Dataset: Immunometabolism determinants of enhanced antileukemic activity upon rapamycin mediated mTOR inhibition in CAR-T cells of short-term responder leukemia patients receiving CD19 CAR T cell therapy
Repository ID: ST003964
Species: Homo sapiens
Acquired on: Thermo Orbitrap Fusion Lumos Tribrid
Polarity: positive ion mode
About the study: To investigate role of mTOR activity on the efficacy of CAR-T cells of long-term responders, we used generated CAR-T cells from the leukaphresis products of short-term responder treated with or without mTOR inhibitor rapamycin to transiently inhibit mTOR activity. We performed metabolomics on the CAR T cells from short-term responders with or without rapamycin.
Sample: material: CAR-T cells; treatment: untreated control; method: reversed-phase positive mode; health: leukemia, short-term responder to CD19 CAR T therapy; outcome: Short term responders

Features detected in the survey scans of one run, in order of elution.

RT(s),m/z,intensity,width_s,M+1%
917,412.3788,7.4e5,7,-
917,214.2529,7.0e5,27,-
917,207.1379,6.8e5,45,-
917,480.2805,6.5e5,8,-
917,832.5840,6.3e5,5,-
917,416.2280,5.7e5,5,-
918,151.1481,6.0e5,26,-
918,518.3326,5.3e5,8,-
918,243.1227,5.3e5,6,-
918,500.3946,3.6e5,6,-
918,153.0546,6.6e5,14,-
918,167.0702,6.4e5,8,-
918,209.1536,6.2e5,29,-
918,452.2857,4.8e5,7,-
918,427.2689,4.7e5,5,-
918,497.2733,4.3e5,10,-
919,411.3471,1.4e6,5,-
919,413.2159,5.2e5,4,-
919,197.1536,4.9e5,12,-
919,522.2914,4.9e5,9,-
920,393.3366,7.6e5,11,-
920,407.3521,7.2e5,17,-
920,1075.3036,6.8e5,20,-
920,257.1384,8.1e5,74,-
920,242.2479,7.4e5,8,-
920,289.1649,4.7e5,21,-
921,514.4111,7.9e5,8,-
921,470.3841,7.0e5,45,-
921,512.3062,5.4e5,6,-
921,470.2598,5.0e5,4,-
921,402.2850,4.5e5,5,-
921,421.2622,4.4e5,6,-
922,487.3608,7.7e5,5,-
922,510.4370,7.6e5,5,-
922,433.3302,7.2e5,7,-
922,154.0862,5.7e5,10,-
922,327.2014,5.5e5,4,-
922,524.3067,5.1e5,4,-
922,409.3677,4.8e5,5,-
923,443.3346,1.2e6,7,-
923,466.4105,1.1e6,4,-
923,350.3266,1.9e6,7,-
923,195.1227,1.7e6,22,-
923,422.3845,1.2e6,5,-
923,283.1752,7.9e5,10,-
923,550.3225,7.7e5,24,-
923,399.3087,6.8e5,6,-
923,430.2800,6.2e5,25,-
923,484.4360,5.5e5,7,-
923,411.2756,5.0e5,7,-
923,313.2378,4.7e5,3,-
924,379.3207,2.1e6,12,-
924,377.3262,1.3e6,7,-
924,159.1168,1.0e6,32,-
924,100.0136,9.0e5,7,-
924,474.2696,6.6e5,13,-
924,378.3579,6.5e5,4,-
924,101.0597,6.4e5,8,-
924,423.2371,5.9e5,4,-
924,203.2199,5.8e5,9,-
924,473.2358,5.6e5,3,-
924,421.3531,5.3e5,3,-
924,437.2150,4.9e5,4,-
924,127.1117,4.3e5,3,-
924,422.3482,2.1e6,5,-
924,313.2741,1.8e6,4,-
924,595.1376,1.3e6,6,-
924,632.1728,1.1e6,5,-
924,147.1168,7.2e5,74,-
924,244.1544,6.7e5,30,-
924,508.3114,6.4e5,15,-
924,423.2756,6.4e5,4,-
924,402.3216,5.7e5,12,-
924,151.0970,5.6e5,5,-
925,405.3212,9.8e5,5,-
925,115.9640,6.7e5,18,-
925,192.1020,6.6e5,5,-
925,281.0512,6.6e5,6,-
925,225.1487,5.0e5,12,-
926,165.0910,1.5e6,147,-
926,209.1172,1.4e6,137,-
926,658.2058,7.6e5,5,-
926,492.3167,7.5e5,16,-
926,372.1018,7.4e5,8,-
926,152.1070,7.1e5,28,-
926,815.2135,6.9e5,11,-
926,411.2380,6.7e5,4,-
926,287.1487,6.5e5,7,-
926,380.3243,6.3e5,6,-
926,437.2555,6.0e5,4,-
926,405.3364,5.9e5,5,-
926,439.2715,5.7e5,5,-
926,293.2115,4.8e5,4,-
926,211.1329,1.6e6,143,-
926,177.1275,1.2e6,134,-
926,197.1172,1.2e6,106,-
926,122.0923,1.0e6,4,-
926,221.1538,6.8e5,13,-
926,437.3628,6.7e5,27,-
926,156.9907,5.1e5,12,-
